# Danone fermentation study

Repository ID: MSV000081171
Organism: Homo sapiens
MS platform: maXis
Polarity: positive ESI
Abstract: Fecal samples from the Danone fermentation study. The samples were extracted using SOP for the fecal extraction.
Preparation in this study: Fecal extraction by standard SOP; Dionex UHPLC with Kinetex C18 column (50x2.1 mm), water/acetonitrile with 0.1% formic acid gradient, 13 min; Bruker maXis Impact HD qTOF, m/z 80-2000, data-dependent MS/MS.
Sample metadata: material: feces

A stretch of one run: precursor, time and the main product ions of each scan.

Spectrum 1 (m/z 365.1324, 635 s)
**very strong (above 70% of base peak)** 365.1349
**medium (10-30%)** 90.9764; 158.9638; 226.9511
**weak (below 10%)** 92.9795; 159.9698; 162.9997; 227.9538; 243.0995; 248.7622; 270.9205; 320.8666; 363.1839; 363.2491

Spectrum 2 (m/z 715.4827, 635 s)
**very strong (above 70% of base peak)** 715.4840
**medium (10-30%)** 175.0312; 226.9505; 337.1005; 712.5799
**weak (below 10%)** 90.9784; 216.9283; 243.9411; 447.9016; 533.3270; 680.4691; 712.1462; 713.4729; 713.7488

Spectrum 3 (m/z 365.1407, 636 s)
**very strong (above 70% of base peak)** 365.1363
**medium (10-30%)** 158.9638; 226.9507
**weak (below 10%)** 90.9761; 159.9629; 227.9546; 228.9597; 229.0081; 243.1018; 298.9653; 357.2589; 363.1469; 363.1997; 363.2408

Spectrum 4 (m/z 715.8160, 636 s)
**very strong (above 70% of base peak)** 715.8198
**strong (30-70%)** 226.9532
**medium (10-30%)** 447.8909; 695.4771; 712.4352; 712.4763; 712.5775; 713.4626
**weak (below 10%)** 157.1220; 158.9669; 241.0392; 597.1008; 712.9742; 713.5241

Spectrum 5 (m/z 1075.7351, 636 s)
**very strong (above 70% of base peak)** 226.9505
**strong (30-70%)** 362.9270; 1047.7286; 1048.2329
**medium (10-30%)** 158.9626; 430.9195; 566.8841; 770.8406; 1053.7395; 1073.7478
**weak (below 10%)** 460.8686; 702.8576; 838.8519; 1048.7429

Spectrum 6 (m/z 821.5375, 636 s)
**very strong (above 70% of base peak)** 226.9506
**strong (30-70%)** 294.9413; 430.9128; 806.3448; 819.8918
**medium (10-30%)** 158.9643; 174.9578; 685.4240; 707.8264; 724.7838; 786.0244; 787.0385; 806.5549; 806.7487

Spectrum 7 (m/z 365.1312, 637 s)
**very strong (above 70% of base peak)** 365.1362
**medium (10-30%)** 90.9771; 158.9641; 226.9518
**weak (below 10%)** 130.1072; 162.9950; 163.9977; 227.9612; 228.9569; 230.9816; 243.1042; 363.1418; 363.1684; 363.2433

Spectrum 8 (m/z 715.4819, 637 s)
**very strong (above 70% of base peak)** 715.4869
**medium (10-30%)** 158.9630; 226.9493; 447.9084; 712.6722
**weak (below 10%)** 243.9456; 389.2522; 510.3359; 580.9019; 695.4713; 712.4736; 712.9861; 713.1448; 713.4928

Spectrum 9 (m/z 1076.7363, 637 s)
**very strong (above 70% of base peak)** 1076.7268
**strong (30-70%)** 226.9517; 1048.2225
**medium (10-30%)** 158.9657; 430.9141; 498.9095; 770.8577; 1047.7272; 1048.7354
**weak (below 10%)** 294.9332; 362.9269; 634.8823; 772.8478; 838.8453

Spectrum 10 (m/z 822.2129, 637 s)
**very strong (above 70% of base peak)** 822.2234
**medium (10-30%)** 226.9484; 362.9207; 786.0072; 806.5456; 820.2359; 820.5678
**weak (below 10%)** 200.9520; 204.1350; 243.9426; 706.1655; 802.9154; 803.3351; 815.6501

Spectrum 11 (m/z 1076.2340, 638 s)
**very strong (above 70% of base peak)** 1076.2308
**strong (30-70%)** 226.9515
**medium (10-30%)** 430.9148; 1047.7074; 1047.7407; 1048.7239
**weak (below 10%)** 298.9711; 362.9236; 499.9347; 566.8845; 702.8754; 770.8492; 1048.2238; 1053.7356

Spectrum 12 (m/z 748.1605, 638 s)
**very strong (above 70% of base peak)** 724.8199; 725.1653
**strong (30-70%)** 158.9630; 226.9516; 706.1544; 706.4873; 706.8232; 709.3836; 725.4969; 725.8173; 726.1704; 744.8455
**medium (10-30%)** 200.9506; 707.1583

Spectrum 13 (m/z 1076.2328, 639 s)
**very strong (above 70% of base peak)** 1076.2295
**strong (30-70%)** 226.9504
**medium (10-30%)** 770.8568; 1047.7253
**weak (below 10%)** 362.9205; 498.9008; 592.8277; 702.8674; 838.8197; 906.8335; 1048.2312; 1048.7344; 1052.7197; 1073.7477

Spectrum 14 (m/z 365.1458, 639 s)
**very strong (above 70% of base peak)** 90.9769; 158.9642; 226.9506
**weak (below 10%)** 101.0703; 106.9641; 162.9965; 163.0784; 228.9546; 230.9855; 307.0259; 332.1779; 356.9112; 363.2437; 363.2911

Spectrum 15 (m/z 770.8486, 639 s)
**very strong (above 70% of base peak)** 226.9520
**strong (30-70%)** 362.9283
**medium (10-30%)** 158.9618; 430.9099; 498.9002; 566.8900; 725.4835
**weak (below 10%)** 101.0685; 227.9508; 294.9364; 431.9212; 567.8784; 634.8846; 745.5208

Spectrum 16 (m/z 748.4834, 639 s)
**very strong (above 70% of base peak)** 725.1521; 725.4937
**strong (30-70%)** 226.9500; 706.1473; 724.8150; 725.8340; 726.1606
**medium (10-30%)** 437.1938; 706.4956; 706.8265; 724.7631; 726.4980; 744.4973; 744.8319

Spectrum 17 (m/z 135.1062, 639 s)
**very strong (above 70% of base peak)** 135.1039
**medium (10-30%)** 121.0854
**weak (below 10%)** 79.0524; 120.0812; 123.9637

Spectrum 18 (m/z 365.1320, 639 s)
**very strong (above 70% of base peak)** 365.1371
**medium (10-30%)** 90.9772; 158.9633; 226.9516
**weak (below 10%)** 162.0191; 177.1837; 227.9522; 229.0465; 233.0303; 277.1771; 296.9939; 298.9689; 299.1225; 325.0532

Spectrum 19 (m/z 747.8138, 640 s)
**very strong (above 70% of base peak)** 725.1508; 725.4899
**strong (30-70%)** 226.9515; 724.8177; 725.8303; 726.1729; 744.4963
**medium (10-30%)** 158.9641; 362.9222; 706.1559; 706.4859; 706.8210; 744.1778; 745.1736

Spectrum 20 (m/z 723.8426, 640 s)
**very strong (above 70% of base peak)** 685.4373; 706.1541
**strong (30-70%)** 686.4398; 706.4875
**medium (10-30%)** 226.9518; 706.8159; 707.1661; 721.5078
**weak (below 10%)** 203.1256; 685.3633; 693.4708; 709.8193; 720.4842; 720.5950

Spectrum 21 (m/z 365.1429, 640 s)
**very strong (above 70% of base peak)** 90.9760; 158.9637; 226.9529
**weak (below 10%)** 135.1050; 158.8947; 160.9698; 163.0000; 205.1281; 227.9610; 243.0956; 251.1247; 297.0149; 319.0073; 362.2394

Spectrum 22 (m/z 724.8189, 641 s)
**very strong (above 70% of base peak)** 724.8196
**medium (10-30%)** 685.4384; 706.1544; 706.4882
**weak (below 10%)** 117.0914; 226.9539; 496.3380; 686.4409; 706.8226; 707.1547; 707.4962; 721.5003; 721.7946; 723.1668

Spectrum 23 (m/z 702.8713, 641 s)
**very strong (above 70% of base peak)** 226.9512
**strong (30-70%)** 430.9142
**medium (10-30%)** 90.9773; 158.9641; 294.9396; 362.9278; 365.1402; 498.9026; 505.3440; 566.8765; 698.9586; 699.4629; 701.1279
**weak (below 10%)** 699.9780

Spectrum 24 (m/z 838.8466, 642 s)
**very strong (above 70% of base peak)** 226.9510
**medium (10-30%)** 158.9664; 362.9247; 430.9185; 566.8869; 634.8772; 702.8643
**weak (below 10%)** 294.9437; 432.9225; 498.8993; 770.8581; 806.9518; 835.5758; 835.6811

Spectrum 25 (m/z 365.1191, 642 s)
**very strong (above 70% of base peak)** 90.9769; 226.9515
**strong (30-70%)** 158.9641
**medium (10-30%)** 363.2411
**weak (below 10%)** 92.9777; 109.0666; 129.9892; 184.8960; 226.9013; 228.9554; 233.0771; 243.1061; 296.9925; 327.1405

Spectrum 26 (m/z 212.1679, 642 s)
**very strong (above 70% of base peak)** 130.0865; 212.1662
**weak (below 10%)** 84.0778; 123.1146; 131.0890; 156.0994

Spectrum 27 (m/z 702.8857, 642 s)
**very strong (above 70% of base peak)** 226.9519; 430.9139
**strong (30-70%)** 158.9649
**medium (10-30%)** 362.9282; 365.1349; 498.9005; 566.8888; 699.4444; 699.9709; 700.4931; 701.1351
**weak (below 10%)** 267.1747; 447.2885; 698.9682

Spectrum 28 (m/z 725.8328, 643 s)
**very strong (above 70% of base peak)** 725.8333
**medium (10-30%)** 685.4371
**weak (below 10%)** 226.9494; 686.4396; 706.1530; 706.4849; 706.8347; 707.1670; 723.1696; 723.4988; 723.8521; 723.9963; 724.1715; 724.2527

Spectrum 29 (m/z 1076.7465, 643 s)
**very strong (above 70% of base peak)** 1076.7444
**strong (30-70%)** 226.9520
**medium (10-30%)** 362.9269; 430.9159
**weak (below 10%)** 158.9654; 265.9620; 702.8572; 770.8467; 838.8629; 1047.7435; 1052.7297; 1053.2377; 1053.7323; 1074.2755

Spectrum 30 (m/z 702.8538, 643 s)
**very strong (above 70% of base peak)** 226.9505
**strong (30-70%)** 158.9653; 362.9248; 430.9140
**medium (10-30%)** 294.9370; 365.1309; 498.9028; 566.8881; 698.9570; 699.4510; 700.4923
**weak (below 10%)** 90.9774; 227.9556; 669.9208
